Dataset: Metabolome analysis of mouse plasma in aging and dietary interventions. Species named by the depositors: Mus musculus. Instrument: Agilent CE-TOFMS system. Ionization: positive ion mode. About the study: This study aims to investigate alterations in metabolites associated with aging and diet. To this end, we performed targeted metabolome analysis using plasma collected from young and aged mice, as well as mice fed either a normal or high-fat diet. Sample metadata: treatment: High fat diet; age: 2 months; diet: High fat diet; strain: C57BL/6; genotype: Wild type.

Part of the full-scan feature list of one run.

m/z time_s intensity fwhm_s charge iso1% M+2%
163.020 2486 2.7e3 5 - - -
105.055 2487 9.2e3 13 - - -
107.073 2488 4.2e3 9 - - -
87.076 2488 3.4e3 22 - - -
133.041 2489 5.3e3 5 - - -
68.019 2489 4.1e3 8 - - -
207.042 2489 3.5e3 13 - - -
66.230 2490 8.6e3 17 - - -
151.050 2490 6.6e3 11 1 19 -
153.035 2490 4.8e3 10 - - -
165.064 2490 2.7e3 5 - - -
97.212 2490 2.6e3 6 - - -
65.940 2491 9.6e3 6 - - -
122.064 2491 5.2e3 14 - - -
377.330 2491 3.3e3 355 - - -
66.700 2493 4.0e3 5 - - -
65.996 2494 8.8e3 6 - - -
83.149 2496 2.9e3 9 - - -
66.324 2496 6.8e3 7 - - -
93.020 2496 6.4e3 45 - - -
165.063 2496 4.6e3 26 - - -
68.017 2496 4.0e3 7 - - -
135.002 2497 6.0e3 7 - - -
162.997 2497 4.3e3 3 - - -
177.012 2497 4.2e3 10 - - -
84.963 2497 3.4e3 7 - - -
84.959 2498 2.7e3 15 - - -
66.455 2500 5.4e3 5 - - -
66.653 2501 4.3e3 6 - - -
97.212 2501 2.6e3 3 - - -
84.962 2502 2.8e3 5 - - -
68.023 2504 3.7e3 7 - - -
93.024 2504 6.8e3 4 - - -
66.371 2505 6.4e3 4 - - -
66.606 2506 4.5e3 4 - - -
93.019 2507 5.8e3 4 - - -
67.021 2507 3.1e3 4 - - -
97.171 2508 5.7e3 45 - - -
297.246 2508 2.6e3 9 - - -
107.069 2508 3.7e3 7 - - -
83.149 2508 2.9e3 9 - - -
66.019 2509 8.8e3 4 - - -
66.211 2509 8.7e3 4 - - -
65.869 2510 1.1e4 4 - - -
151.089 2510 3.9e3 43 - - -
165.059 2511 3.4e3 7 1 20 -
66.997 2511 3.1e3 7 - - -
66.418 2512 5.7e3 6 - - -
75.045 2512 3.7e3 9 - - -
66.672 2512 4.5e3 4 - - -
66.695 2513 4.2e3 6 - - -
134.997 2514 4.6e3 7 - - -
117.010 2514 2.8e3 3 - - -
116.986 2514 4.3e3 3 - - -
66.024 2516 8.6e3 5 - - -
66.851 2516 3.6e3 9 - - -
369.295 2517 4.0e3 7 - - -
251.081 2518 2.5e3 29 - - -
75.075 2519 6.1e3 25 - - -
83.149 2519 2.8e3 7 - - -
64.017 2520 4.0e3 63 - - -
66.484 2520 5.3e3 13 - - -
107.073 2521 3.9e3 26 - - -
97.203 2522 2.6e3 10 - - -
93.087 2522 7.4e3 269 - - -
66.940 2522 3.3e3 9 - - -
68.998 2523 5.5e3 39 - - -
67.247 2524 2.7e3 7 - - -
251.074 2524 2.5e3 13 - - -
66.296 2524 6.8e3 5 - - -
67.304 2524 2.6e3 9 - - -
153.007 2525 8.0e3 8 - - -
165.059 2525 3.8e3 7 - - -
151.045 2526 8.4e3 42 1 19 -
116.991 2526 7.7e3 4 - - -
219.055 2526 6.3e3 38 - - -
153.030 2526 6.2e3 30 - - -
84.962 2526 3.5e3 15 - - -
359.238 2526 3.3e3 22 1 27 -
164.984 2526 2.6e3 10 - - -
135.002 2526 7.2e3 13 - - -
68.071 2526 2.7e3 5 - - -
87.080 2527 2.8e3 34 - - -
93.024 2528 6.5e3 65 - - -
65.996 2529 8.9e3 4 - - -
425.213 2530 6.7e3 6 - - -
68.997 2530 4.8e3 11 - - -
107.072 2531 3.7e3 6 - - -
67.171 2532 3.4e3 9 - - -
117.010 2532 2.6e3 8 - - -
153.030 2532 4.9e3 15 - - -
69.000 2534 4.8e3 29 - - -
116.986 2534 3.8e3 8 - - -
66.196 2534 9.6e3 4 - - -
66.253 2534 7.8e3 10 - - -
66.870 2534 3.4e3 6 - - -
66.024 2536 8.9e3 5 - - -
66.568 2536 4.9e3 5 - - -
377.323 2538 2.9e3 6 - - -
74.136 2538 2.6e3 11 - - -
385.291 2538 2.5e3 3 - - -
174.993 2540 7.2e3 7 - - -
191.039 2540 5.2e3 29 - - -
251.047 2540 4.8e3 8 - - -
237.038 2540 4.6e3 3 - - -
162.990 2540 2.9e3 5 - - -
219.021 2540 2.9e3 21 - - -
219.048 2540 2.8e3 17 - - -
265.027 2540 7.6e3 6 - - -
75.075 2540 5.2e3 8 - - -
211.036 2540 3.2e3 9 - - -
64.976 2540 2.7e3 5 - - -
107.073 2542 4.0e3 10 - - -
237.046 2543 3.5e3 3 - - -
66.432 2544 5.8e3 7 - - -
151.096 2544 3.7e3 17 - - -
64.020 2545 3.3e3 13 - - -
457.346 2545 2.6e3 6 - - -
297.239 2545 2.6e3 5 - - -
425.213 2546 7.7e3 95 - - -
108.066 2546 4.3e3 23 - - -
64.016 2546 2.7e3 9 - - -
131.032 2546 2.6e3 19 - - -
66.841 2547 3.6e3 3 - - -
83.149 2547 2.8e3 19 - - -
123.067 2547 2.6e3 25 - - -
63.045 2548 4.9e3 23 - - -
177.059 2548 3.1e3 19 - - -
225.042 2548 2.5e3 13 - - -
295.064 2548 1.1e4 15 1 15 -
223.041 2548 4.6e3 21 - - -
205.030 2549 1.0e4 19 - - -
181.062 2549 8.8e3 4 - - -
293.072 2549 4.9e3 15 1 24 -
66.625 2549 4.5e3 7 - - -
67.162 2549 3.5e3 6 - - -
109.051 2549 3.4e3 21 - - -
67.025 2549 3.3e3 14 - - -
235.069 2549 3.0e3 22 - - -
297.246 2549 2.9e3 8 - - -
66.211 2550 8.8e3 5 - - -
203.054 2550 5.2e3 17 - - -
114.025 2550 5.8e3 21 - - -
237.046 2550 4.4e3 7 - - -
66.860 2550 3.6e3 5 - - -
66.024 2551 8.7e3 11 - - -
66.634 2551 4.5e3 7 - - -
251.047 2551 3.8e3 7 - - -
115.037 2552 4.1e3 49 - - -
249.089 2552 4.0e3 9 - - -
211.041 2552 2.9e3 20 - - -
77.062 2554 2.7e3 31 - - -
64.017 2556 3.5e3 3 - - -
207.017 2557 5.6e3 6 - - -
237.040 2557 2.9e3 3 - - -
68.019 2558 3.8e3 12 - - -
249.095 2558 2.8e3 6 - - -
211.036 2558 2.7e3 8 - - -
97.202 2559 2.6e3 6 - - -
66.869 2560 3.6e3 4 - - -
67.313 2560 2.6e3 4 - - -
64.020 2562 3.2e3 5 - - -
67.337 2562 2.6e3 5 - - -
68.016 2562 3.9e3 5 - - -
66.719 2563 4.3e3 5 - - -
107.073 2564 3.7e3 7 - - -
165.059 2564 3.0e3 5 - - -
66.832 2565 3.6e3 5 - - -
64.016 2565 3.6e3 7 - - -
117.009 2565 2.7e3 9 - - -
162.996 2566 3.2e3 11 - - -
134.997 2567 4.1e3 5 - - -
457.346 2567 2.5e3 5 - - -
116.986 2568 4.5e3 14 - - -
165.054 2568 3.2e3 6 - - -
97.216 2569 2.6e3 4 - - -
66.540 2570 5.1e3 11 - - -
93.020 2571 6.4e3 35 - - -
68.075 2571 2.7e3 7 - - -
66.903 2572 3.3e3 3 - - -
66.432 2574 5.6e3 5 - - -
66.521 2574 5.2e3 8 - - -
197.224 2574 2.7e3 9 - - -
425.220 2576 6.4e3 5 - - -
107.073 2576 3.6e3 5 - - -
117.008 2576 2.6e3 5 - - -
66.912 2576 3.5e3 3 - - -
385.291 2576 2.6e3 41 - - -
162.995 2577 3.7e3 7 - - -
165.063 2578 3.6e3 19 - - -
135.002 2579 6.6e3 17 - - -
116.996 2579 6.3e3 4 - - -
66.672 2579 4.2e3 9 - - -
457.346 2579 2.5e3 7 - - -
87.081 2580 2.6e3 30 - - -
83.149 2580 3.0e3 14 - - -
297.239 2580 2.6e3 9 - - -
66.324 2581 6.7e3 12 - - -
67.276 2581 2.8e3 6 - - -
107.069 2582 3.8e3 5 - - -
